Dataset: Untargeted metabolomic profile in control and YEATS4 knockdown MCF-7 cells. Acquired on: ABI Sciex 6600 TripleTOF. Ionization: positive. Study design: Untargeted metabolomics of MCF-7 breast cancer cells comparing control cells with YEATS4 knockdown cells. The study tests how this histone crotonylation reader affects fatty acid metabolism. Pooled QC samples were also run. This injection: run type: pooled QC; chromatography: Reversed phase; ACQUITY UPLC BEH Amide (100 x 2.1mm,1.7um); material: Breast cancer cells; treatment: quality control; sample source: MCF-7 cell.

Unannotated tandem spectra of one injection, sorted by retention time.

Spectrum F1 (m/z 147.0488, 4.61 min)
51.025:2
53.037:2
56.052:2
56.965:2
58.070:2
64.929:2
65.040:46
77.039:5
84.081:35
90.053:2
91.055:100
103.056:4
107.050:2
119.050:24

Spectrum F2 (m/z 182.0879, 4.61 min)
77.040:5
91.057:100
95.052:30
107.051:3
118.068:2
119.053:47
123.049:37
136.080:32
147.049:2

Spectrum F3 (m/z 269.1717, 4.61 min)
53.039:3
65.041:5
77.044:3
86.099:4
91.057:100
95.052:30
107.054:4
109.070:2
110.073:32
119.052:46
123.049:36
136.080:42
147.049:3
156.083:12

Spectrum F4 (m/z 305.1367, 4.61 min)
83.061:16
95.063:18
110.075:61
112.091:64
124.080:28
150.060:100
156.081:24
199.094:29
200.088:14
214.104:28
226.104:32
232.117:33
242.104:13
243.133:31
244.118:29
261.148:12
270.098:71
305.132:13

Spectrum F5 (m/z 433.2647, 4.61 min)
86.098:54
95.062:25
110.073:37
112.089:63
124.080:13
147.119:24
150.060:80
156.081:22
200.086:13
214.098:18
226.102:41
232.122:22
243.128:48
244.116:28
261.150:15
270.101:100
305.137:17
433.267:20

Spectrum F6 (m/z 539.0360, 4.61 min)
126.027:2
163.980:22
288.999:52
306.998:4
414.015:100
415.008:3

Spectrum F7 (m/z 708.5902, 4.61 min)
90.076:10
103.956:10
153.031:10
163.981:21
237.969:10
270.020:10
288.990:52
307.013:21
384.741:10
395.044:100
396.042:75
414.012:100
414.999:10
441.653:10
457.553:21
458.551:21
458.964:10
539.299:21

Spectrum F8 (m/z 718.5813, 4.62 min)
49.019:9
148.010:9
156.132:9
163.990:17
203.941:9
273.040:9
324.302:9
395.038:17
396.042:9
398.055:17
404.787:9
406.033:100
414.029:17
468.539:64
469.038:17
523.062:26
531.057:17
664.058:17

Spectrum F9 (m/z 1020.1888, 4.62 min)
210.129:10
267.830:10
405.220:10
405.897:10
406.038:10
414.000:19
468.542:10
476.445:10
707.614:19
751.147:19
753.136:48
770.096:29
770.580:29
832.640:19
876.173:19
878.154:100
895.114:19
1003.178:39

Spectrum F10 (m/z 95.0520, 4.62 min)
41.042:5
44.030:2
44.928:2
50.015:5
51.026:39
51.997:2
53.042:5
54.038:2
55.020:5
56.008:2
65.040:10
65.973:2
67.058:2
68.053:5
68.997:2
77.041:100
81.036:2
95.052:12

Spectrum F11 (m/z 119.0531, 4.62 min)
40.027:2
41.040:3
42.035:3
50.017:3
54.047:3
55.055:38
56.058:96
57.059:9
58.060:15
59.075:3
63.024:3
65.039:100
72.082:15
73.086:55
75.027:4
89.040:3
91.056:79
119.052:4

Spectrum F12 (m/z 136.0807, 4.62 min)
65.039:16
77.039:5
91.056:100
107.051:18
119.050:3

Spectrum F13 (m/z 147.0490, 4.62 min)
65.040:36
77.043:5
84.082:24
91.056:100
107.054:2
119.052:39

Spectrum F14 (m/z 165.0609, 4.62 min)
53.041:6
65.039:7
67.058:3
77.040:56
81.073:3
83.001:28
91.056:48
94.044:3
95.051:100
101.010:4
103.058:5
105.050:4
109.070:5
111.007:13
119.052:29
123.046:28
147.051:3

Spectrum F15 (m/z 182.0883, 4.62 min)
77.040:7
91.058:100
95.052:35
107.051:4
118.068:3
119.053:49
123.049:39
136.080:33

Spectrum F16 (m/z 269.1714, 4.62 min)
65.040:2
77.039:4
91.058:100
95.052:36
107.051:6
110.073:16
118.070:3
119.053:41
123.049:48
136.079:40
156.081:4

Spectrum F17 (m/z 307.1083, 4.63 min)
91.058:10
110.078:3
119.053:15
123.047:27
124.080:3
136.080:100
147.051:15
151.064:3
152.062:3
165.058:79
182.087:25
228.110:3
272.102:3

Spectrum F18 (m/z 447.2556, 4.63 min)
57.073:7
72.084:11
85.105:7
91.053:7
119.052:19
123.052:15
136.079:100
147.047:15
165.058:78
175.128:15
182.088:25
245.140:7
257.177:7
266.074:11
272.100:7
330.081:7
387.146:11
447.250:45

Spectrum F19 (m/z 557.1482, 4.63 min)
126.030:4
165.063:3
182.087:100
184.081:3
251.041:8
307.104:15
447.270:3

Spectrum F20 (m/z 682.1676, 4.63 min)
126.030:12
165.061:6
169.991:12
182.088:100
184.091:6
185.960:6
250.258:6
251.043:71
256.139:6
262.988:6
287.146:6
294.998:6
307.112:97
360.134:6
376.068:24
422.017:6
432.127:18
501.032:18

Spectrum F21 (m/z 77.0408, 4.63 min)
40.090:100
44.922:86
46.013:86
48.076:86
50.018:86
51.024:86
51.927:86
53.212:100
54.622:86
55.515:86
58.457:86
58.825:100
59.573:86
61.515:86
63.118:86
63.947:86
66.119:100
74.020:100

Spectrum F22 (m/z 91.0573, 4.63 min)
41.038:9
50.017:2
51.023:7
61.011:2
62.019:2
63.025:18
65.041:100
91.058:49

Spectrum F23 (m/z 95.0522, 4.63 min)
41.038:7
42.015:2
49.009:2
50.017:10
51.024:41
52.017:2
53.044:7
54.035:5
55.017:2
62.018:2
63.030:2
65.040:7
66.049:5
67.058:5
70.938:2
75.029:2
77.040:100
95.052:12

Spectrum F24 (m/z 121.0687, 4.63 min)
43.059:4
49.011:4
50.019:4
51.025:12
53.037:8
55.054:8
56.059:12
57.888:4
58.063:4
59.077:4
65.040:8
77.040:100
78.046:12
91.058:20
92.057:8
103.061:12
104.060:8
105.048:8

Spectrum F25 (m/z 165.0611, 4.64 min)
43.019:2
53.040:9
65.039:7
67.056:6
77.040:65
82.999:26
91.056:50
94.043:3
95.052:100
101.013:2
103.056:4
105.051:3
109.066:4
111.007:11
119.052:40
123.047:33

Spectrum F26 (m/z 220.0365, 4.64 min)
53.041:25
56.970:17
58.978:17
65.039:25
71.952:17
77.039:42
82.999:42
91.055:42
94.044:25
95.051:100
101.011:25
111.006:34
119.050:42
123.050:42
132.998:25
157.079:25
177.144:34
206.018:34

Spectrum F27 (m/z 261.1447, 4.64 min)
56.967:50
72.081:11
81.997:11
83.001:11
98.979:28
102.974:11
132.998:63
147.017:23
147.986:51
160.990:17
165.027:17
174.031:23
199.096:17
200.084:17
202.027:23
206.016:100
220.034:23
226.106:23

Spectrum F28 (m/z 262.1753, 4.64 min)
55.057:2
60.080:7
83.053:3
85.031:100
101.062:9
103.044:8
144.104:5

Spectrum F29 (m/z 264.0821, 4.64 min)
56.966:12
83.001:59
83.978:12
85.029:100
86.035:12
87.037:12
91.059:12
98.974:12
101.010:18
102.971:18
104.057:12
111.006:31
126.057:12
136.079:24
200.134:18
203.059:24
204.038:18
219.061:18

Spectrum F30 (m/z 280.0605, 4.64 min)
56.966:30
72.081:7
82.001:7
98.977:87
132.998:44
144.996:9
147.015:31
147.986:100
149.029:18
150.038:12
163.009:12
172.014:9
174.027:27
176.048:26
192.040:34
202.023:40
206.018:57
220.040:79
